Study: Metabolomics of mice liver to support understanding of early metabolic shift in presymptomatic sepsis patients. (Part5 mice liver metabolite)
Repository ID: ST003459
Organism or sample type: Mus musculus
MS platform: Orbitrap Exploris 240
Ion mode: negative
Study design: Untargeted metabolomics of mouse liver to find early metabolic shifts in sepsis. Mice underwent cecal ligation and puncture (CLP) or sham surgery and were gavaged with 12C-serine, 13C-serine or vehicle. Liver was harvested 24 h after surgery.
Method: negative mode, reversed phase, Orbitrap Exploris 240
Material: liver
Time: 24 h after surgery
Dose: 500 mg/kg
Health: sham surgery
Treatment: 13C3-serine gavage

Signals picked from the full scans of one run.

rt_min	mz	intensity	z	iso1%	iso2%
5.34	382.993	2.4e5	-	-	-
5.34	417.962	1.9e5	-	-	-
5.34	372.964	1.3e5	-	-	-
5.34	482.918	1.0e5	-	-	-
5.34	351.056	1.0e5	-	-	-
5.34	419.959	5.7e4	-	-	-
5.34	527.916	5.2e4	-	-	-
5.34	443.910	4.6e4	-	-	-
5.34	627.842	4.1e4	-	-	-
5.35	309.109	1.7e5	-	-	-
5.35	295.094	1.3e5	-	-	-
5.35	344.076	7.9e4	-	-	-
5.35	277.083	4.7e4	-	-	-
5.36	292.130	1.4e5	-	-	-
5.36	288.145	1.2e5	-	-	-
5.36	131.035	4.0e4	-	-	-
5.37	145.051	5.4e4	-	-	-
5.37	330.167	4.4e4	-	-	-
5.38	126.881	2.5e5	-	-	-
5.38	238.858	1.1e5	-	-	-
5.38	185.845	1.1e5	-	-	-
5.38	182.897	1.0e5	-	-	-
5.38	248.887	9.4e4	-	-	-
5.38	312.095	6.5e4	-	-	-
5.38	390.954	4.5e4	-	-	-
5.38	298.835	3.8e4	-	-	-
5.39	335.065	1.8e5	-	-	-
5.39	183.848	1.7e5	-	-	-
5.39	292.167	8.7e4	-	-	-
5.39	169.925	4.2e4	-	-	-
5.40	157.872	1.5e5	-	-	-
5.40	373.220	1.3e5	-	-	-
5.40	378.134	8.9e4	-	-	-
5.40	242.852	4.2e4	-	-	-
5.42	338.859	7.8e4	-	-	-
5.42	265.851	7.2e4	-	-	-
5.43	229.874	2.7e5	-	-	-
5.43	326.830	1.7e5	-	-	-
5.43	170.833	1.3e5	-	-	-
5.43	257.819	1.0e5	-	-	-
5.43	275.880	5.9e4	-	-	-
5.43	224.895	4.7e4	-	-	-
5.44	219.845	2.8e5	-	-	-
5.44	233.097	9.8e4	-	-	-
5.44	197.890	9.5e4	-	-	-
5.44	494.790	8.4e4	1	27	-
5.44	149.887	8.0e4	-	-	-
5.44	213.873	6.1e4	-	-	-
5.44	144.067	5.3e4	-	-	-
5.44	233.861	5.2e4	-	-	-
5.44	476.777	4.4e4	-	-	-
5.44	410.042	4.0e4	-	-	-
5.44	357.961	3.9e4	-	-	-
5.45	316.188	2.5e5	-	-	-
5.45	221.842	1.8e5	-	-	-
5.45	168.836	9.5e4	-	-	-
5.45	297.827	4.4e4	-	-	-
5.45	98.907	4.4e4	-	-	-
5.46	279.099	2.0e5	-	-	-
5.46	307.856	1.6e5	-	-	-
5.46	511.793	9.3e4	-	-	-
5.46	189.870	5.7e4	-	-	-
5.46	157.899	4.2e4	-	-	-
5.46	521.774	4.0e4	-	-	-
5.46	223.840	3.6e4	-	-	-
5.47	211.918	2.4e5	-	-	-
5.47	161.850	1.7e5	-	-	-
5.47	163.847	1.5e5	-	-	-
5.47	167.928	1.4e5	-	-	-
5.47	209.834	1.4e5	-	-	-
5.47	238.875	1.2e5	-	-	-
5.47	197.808	1.2e5	-	-	-
5.47	201.889	1.1e5	-	-	-
5.47	187.873	1.0e5	-	-	-
5.47	129.867	9.8e4	-	-	-
5.47	144.923	9.3e4	-	-	-
5.47	195.811	9.3e4	-	-	-
5.47	148.879	9.1e4	-	-	-
5.47	213.915	8.5e4	-	-	-
5.47	123.878	7.3e4	-	-	-
5.47	133.907	7.2e4	-	-	-
5.47	228.846	7.1e4	-	-	-
5.47	252.916	7.0e4	-	-	-
5.47	320.886	7.0e4	-	-	-
5.47	293.885	6.9e4	-	-	-
5.47	153.913	6.7e4	-	-	-
5.47	656.715	6.7e4	-	-	-
5.47	230.843	5.8e4	-	-	-
5.47	119.908	5.7e4	-	-	-
5.47	203.886	5.6e4	-	-	-
5.47	199.805	5.3e4	-	-	-
5.47	165.844	5.0e4	-	-	-
5.47	279.906	4.7e4	-	-	-
5.47	234.924	4.4e4	-	-	-
5.47	242.888	4.4e4	-	-	-
5.47	289.934	4.3e4	-	-	-
5.47	240.872	4.2e4	-	-	-
5.47	285.853	4.1e4	-	-	-
5.47	122.894	3.9e4	-	-	-
5.47	496.790	3.8e4	-	-	-
5.47	498.785	3.7e4	-	-	-
5.51	662.158	2.3e5	1	40	39
5.51	296.987	1.6e5	-	-	-
5.51	385.032	1.5e5	-	-	-
5.51	272.125	1.5e5	-	-	-
5.51	309.013	1.1e5	-	-	-
5.51	548.133	1.0e5	-	-	-
5.51	330.022	9.6e4	-	-	-
5.51	360.178	9.1e4	-	-	-
5.51	255.045	8.3e4	-	-	-
5.51	325.014	8.2e4	-	-	-
5.51	286.177	7.6e4	-	-	-
5.51	334.960	7.6e4	-	-	-
5.51	306.028	5.9e4	-	-	-
5.51	175.942	5.4e4	-	-	-
5.51	334.035	5.1e4	-	-	-
5.51	626.149	4.3e4	-	-	-
5.51	531.970	3.8e4	-	-	-
5.52	279.057	2.7e5	-	-	-
5.52	512.156	2.7e5	-	-	-
5.52	363.050	2.3e5	-	-	-
5.52	685.285	2.0e5	-	-	-
5.52	304.079	1.8e5	-	-	-
5.52	513.163	1.8e5	-	-	-
5.52	359.055	1.7e5	-	-	-
5.52	326.060	1.7e5	-	-	-
5.52	386.040	1.7e5	-	-	-
5.52	436.136	1.7e5	-	-	-
5.52	232.931	1.7e5	1	10	-
5.52	263.026	1.7e5	-	-	-
5.52	488.178	1.6e5	-	-	-
5.52	321.001	1.6e5	-	-	-
5.52	447.177	1.3e5	-	-	-
5.52	463.983	1.3e5	-	-	-
5.52	331.030	1.2e5	-	-	-
5.52	217.119	1.2e5	-	-	-
5.52	154.089	1.2e5	-	-	-
5.52	457.146	1.2e5	-	-	-
5.52	188.942	1.1e5	1	19	-
5.52	315.049	1.1e5	-	-	-
5.52	480.145	1.0e5	-	-	-
5.52	591.107	9.4e4	-	-	-
5.52	240.109	9.2e4	-	-	-
5.52	305.989	9.0e4	-	-	-
5.52	503.100	8.8e4	-	-	-
5.52	335.043	8.5e4	-	-	-
5.52	638.916	8.4e4	1	41	-
5.52	429.978	8.3e4	-	-	-
5.52	390.150	8.1e4	-	-	-
5.52	766.040	7.6e4	-	-	-
5.52	316.057	6.7e4	-	-	-
5.52	185.947	6.7e4	-	-	-
5.52	309.984	6.2e4	-	-	-
5.52	322.998	6.2e4	-	-	-
5.52	461.159	6.0e4	-	-	-
5.52	157.931	5.6e4	-	-	-
5.52	302.080	5.1e4	-	-	-
5.52	290.057	5.0e4	-	-	-
5.52	367.027	4.9e4	-	-	-
5.52	301.989	4.9e4	-	-	-
5.52	473.988	4.7e4	-	-	-
5.52	143.952	4.5e4	-	-	-
5.52	316.017	4.4e4	-	-	-
5.52	199.007	4.4e4	-	-	-
5.52	189.940	4.1e4	-	-	-
5.52	378.007	4.0e4	-	-	-
5.52	465.955	3.9e4	-	-	-
5.53	489.167	2.6e5	-	-	-
5.53	357.226	2.1e5	-	-	-
5.53	386.006	2.0e5	-	-	-
5.53	375.977	1.8e5	-	-	-
5.53	376.011	1.5e5	-	-	-
5.53	316.039	1.1e5	-	-	-
5.53	171.116	1.1e5	-	-	-
5.53	262.018	9.8e4	-	-	-
5.53	434.980	5.2e4	-	-	-
5.53	377.974	4.9e4	-	-	-
5.53	609.913	4.2e4	-	-	-
5.53	399.083	3.9e4	-	-	-
5.54	349.868	9.4e4	-	-	-
5.54	365.948	5.8e4	-	-	-
5.54	274.141	4.6e4	-	-	-
5.55	550.111	2.0e5	-	-	-
5.55	426.089	1.3e5	-	-	-
5.55	504.105	1.2e5	1	37	-
5.55	320.173	1.0e5	-	-	-
5.55	392.128	9.2e4	-	-	-
5.55	371.266	6.3e4	-	-	-
5.56	408.174	2.5e5	-	-	-
5.56	345.178	2.0e5	-	-	-
5.56	318.010	1.3e5	-	-	-
5.56	147.045	1.2e5	-	-	-
5.56	306.999	1.0e5	-	-	-
5.56	143.935	8.6e4	-	-	-
5.56	117.056	8.1e4	-	-	-
5.56	280.041	8.0e4	-	-	-
5.56	351.005	6.7e4	-	-	-
5.56	316.963	6.4e4	-	-	-
5.56	229.937	6.3e4	-	-	-
5.56	256.973	5.7e4	-	-	-
5.56	575.006	5.3e4	-	-	-
5.56	293.939	4.8e4	-	-	-
5.56	294.030	4.2e4	-	-	-
5.56	103.920	3.9e4	-	-	-
5.57	496.055	2.7e5	1	47	-
5.57	291.942	2.6e5	-	-	-
5.57	376.981	1.7e5	-	-	-
5.57	254.976	1.6e5	-	-	-
5.57	312.951	1.6e5	-	-	-
5.57	354.999	1.6e5	-	-	-
5.57	377.989	1.6e5	-	-	-
5.57	288.937	1.5e5	-	-	-
5.57	367.960	1.4e5	-	-	-
5.57	455.933	1.3e5	-	-	-
5.57	322.980	1.1e5	-	-	-
5.57	300.963	1.0e5	-	-	-
5.57	290.934	9.9e4	-	-	-
5.57	299.936	9.4e4	-	-	-
5.57	326.992	9.4e4	-	-	-
5.57	321.972	7.8e4	-	-	-
5.57	253.968	7.7e4	-	-	-
5.57	532.032	7.1e4	-	-	-
5.57	426.929	6.7e4	-	-	-
5.57	421.927	6.4e4	-	-	-
5.57	630.866	6.2e4	-	-	-
5.57	308.007	5.3e4	-	-	-
5.57	301.933	5.1e4	-	-	-
5.57	232.059	4.8e4	-	-	-
5.57	302.172	4.6e4	-	-	-
5.57	325.985	4.5e4	-	-	-
5.57	457.933	4.0e4	-	-	-
5.57	297.978	3.6e4	-	-	-
5.59	392.035	1.7e5	-	-	-
5.59	382.006	1.3e5	-	-	-
5.59	366.953	7.8e4	-	-	-
5.59	324.914	7.3e4	-	-	-
5.59	158.908	5.6e4	-	-	-
5.59	326.911	5.6e4	-	-	-
5.59	311.943	3.8e4	-	-	-
5.59	523.920	3.7e4	-	-	-
5.60	172.830	1.1e5	-	-	-
5.60	141.913	4.4e4	-	-	-
5.61	286.177	1.3e5	-	-	-
5.61	256.955	1.2e5	-	-	-
5.61	210.950	4.9e4	-	-	-
5.62	189.858	1.2e5	-	-	-
5.62	231.871	9.9e4	-	-	-
5.62	168.836	9.7e4	-	-	-
5.62	357.089	8.6e4	-	-	-
5.62	258.146	8.1e4	-	-	-
5.62	257.913	7.7e4	-	-	-
5.62	130.875	4.5e4	-	-	-
5.62	210.867	4.2e4	-	-	-
5.62	736.493	3.8e4	-	-	-
5.63	229.874	2.7e5	-	-	-
5.63	219.845	2.6e5	-	-	-
5.63	221.842	1.9e5	-	-	-
5.63	201.125	1.1e5	-	-	-
5.63	240.855	7.7e4	-	-	-
5.63	474.257	7.0e4	-	-	-
5.63	141.868	5.4e4	-	-	-
5.63	366.131	5.1e4	-	-	-
5.64	187.861	1.8e5	-	-	-
5.64	170.833	1.6e5	-	-	-
5.64	288.157	7.2e4	-	-	-
5.64	216.981	5.1e4	-	-	-
5.64	143.865	3.7e4	-	-	-
5.65	235.858	4.2e4	-	-	-
5.67	267.074	1.9e5	-	-	-
5.67	388.173	1.4e5	-	-	-
5.67	415.232	4.4e4	-	-	-
5.67	414.029	4.3e4	-	-	-
5.68	316.801	6.1e4	-	-	-
5.68	185.884	4.0e4	-	-	-
5.69	187.109	9.2e4	-	-	-
5.69	316.036	6.1e4	-	-	-
5.69	306.007	5.4e4	-	-	-
5.69	341.984	5.2e4	-	-	-
5.70	155.874	2.4e5	-	-	-
5.70	297.827	4.3e4	-	-	-
5.70	318.798	4.0e4	-	-	-
5.71	246.098	6.4e4	-	-	-
5.71	223.840	4.5e4	-	-	-
5.71	259.816	3.7e4	-	-	-
5.71	246.965	3.6e4	-	-	-
5.72	511.793	8.0e4	-	-	-
5.72	199.899	7.6e4	-	-	-
5.72	346.162	5.8e4	-	-	-
5.72	267.848	4.6e4	-	-	-
5.73	197.902	1.9e5	-	-	-
5.73	163.847	1.9e5	-	-	-
5.73	167.928	1.8e5	-	-	-
5.73	161.850	1.6e5	-	-	-
5.73	209.834	1.6e5	-	-	-
5.73	238.875	1.3e5	-	-	-
5.73	197.808	1.2e5	-	-	-
5.73	116.929	1.1e5	-	-	-
5.73	219.863	1.1e5	-	-	-
5.73	201.889	1.1e5	-	-	-
5.73	195.811	1.1e5	-	-	-
5.73	148.879	1.0e5	-	-	-
5.73	129.867	1.0e5	-	-	-
5.73	173.926	9.7e4	-	-	-
5.73	213.915	9.5e4	-	-	-
5.73	187.873	8.5e4	-	-	-
5.73	293.885	8.3e4	-	-	-
5.73	133.907	8.2e4	-	-	-
5.73	248.904	8.0e4	-	-	-
5.73	465.787	7.8e4	-	-	-
5.73	228.846	7.8e4	-	-	-
5.73	303.913	7.5e4	-	-	-
5.73	123.878	7.2e4	-	-	-
5.73	213.873	7.0e4	-	-	-
5.73	283.856	6.7e4	-	-	-
5.73	252.916	6.7e4	-	-	-
5.73	165.844	6.6e4	-	-	-
5.73	91.912	6.1e4	-	-	-
5.73	203.886	6.1e4	-	-	-
5.73	279.905	6.0e4	-	-	-
5.73	230.843	5.9e4	-	-	-
5.73	153.913	5.9e4	-	-	-
5.73	656.715	5.8e4	1	45	-
5.73	85.947	5.8e4	-	-	-
5.73	119.908	5.5e4	-	-	-
5.73	157.899	5.5e4	-	-	-
5.73	242.888	5.5e4	-	-	-
5.73	169.925	5.4e4	-	-	-
5.73	189.870	5.4e4	-	-	-
5.73	289.934	5.4e4	-	-	-
5.73	240.872	4.8e4	-	-	-
5.73	101.934	4.7e4	-	-	-
5.73	122.894	4.4e4	-	-	-
5.73	285.853	4.4e4	-	-	-
5.73	352.853	4.0e4	-	-	-
5.73	163.897	3.7e4	-	-	-
5.73	150.876	3.7e4	-	-	-
5.73	496.790	3.6e4	-	-	-
5.73	185.875	3.6e4	-	-	-
5.75	123.902	1.2e5	-	-	-
5.75	257.819	1.0e5	-	-	-
5.75	255.822	8.8e4	-	-	-
5.75	265.851	7.4e4	-	-	-
5.75	223.902	7.2e4	-	-	-
5.75	234.924	5.9e4	-	-	-
5.75	360.177	4.0e4	-	-	-
5.75	134.875	3.8e4	-	-	-
5.76	727.343	8.4e4	-	-	-
5.76	275.880	5.5e4	-	-	-
5.77	279.135	1.2e5	-	-	-
5.78	421.209	1.2e5	-	-	-
5.78	358.198	1.0e5	-	-	-
5.79	317.020	2.6e5	-	-	-
5.79	345.973	2.3e5	-	-	-
5.79	526.103	2.1e5	-	-	-
5.79	272.024	2.0e5	-	-	-
5.79	318.029	1.9e5	-	-	-
5.79	378.945	1.5e5	-	-	-
5.79	380.942	1.5e5	-	-	-
5.79	417.953	1.3e5	-	-	-
5.79	288.067	1.3e5	-	-	-
5.79	309.997	1.3e5	-	-	-
5.79	329.998	1.2e5	-	-	-
5.79	281.099	1.2e5	-	-	-
5.79	286.091	1.1e5	-	-	-
5.79	259.130	1.1e5	-	-	-
5.79	304.996	8.7e4	-	-	-
5.79	402.980	7.7e4	-	-	-
5.79	346.962	7.5e4	-	-	-
5.79	365.974	7.3e4	-	-	-
5.79	301.026	6.8e4	-	-	-
5.79	385.008	6.4e4	-	-	-
5.79	269.020	5.6e4	-	-	-
5.79	386.016	5.6e4	-	-	-
5.79	244.100	5.6e4	-	-	-
5.79	340.973	4.6e4	-	-	-
5.79	367.002	4.2e4	-	-	-
5.79	146.082	3.7e4	-	-	-
5.80	380.031	5.6e4	-	-	-
5.80	370.002	4.3e4	-	-	-
5.80	359.974	4.1e4	-	-	-
5.81	247.112	1.4e5	-	-	-
5.81	382.101	1.2e5	-	-	-
5.81	380.183	5.2e4	-	-	-
5.81	187.842	3.7e4	-	-	-
5.84	163.847	1.4e5	-	-	-
5.84	209.834	1.3e5	-	-	-
5.84	219.863	1.1e5	-	-	-
5.84	201.889	1.1e5	-	-	-
5.84	293.885	7.3e4	-	-	-
5.84	199.805	6.3e4	-	-	-
5.84	657.358	4.0e4	-	-	-
5.85	245.114	1.2e5	-	-	-
5.85	227.104	5.3e4	-	-	-
5.86	325.989	2.3e5	-	-	-
5.86	371.230	1.8e5	-	-	-
5.86	327.986	1.5e5	-	-	-
5.86	301.049	9.8e4	-	-	-
5.86	303.050	4.2e4	-	-	-
5.86	174.829	4.1e4	-	-	-
5.88	330.052	1.6e5	-	-	-
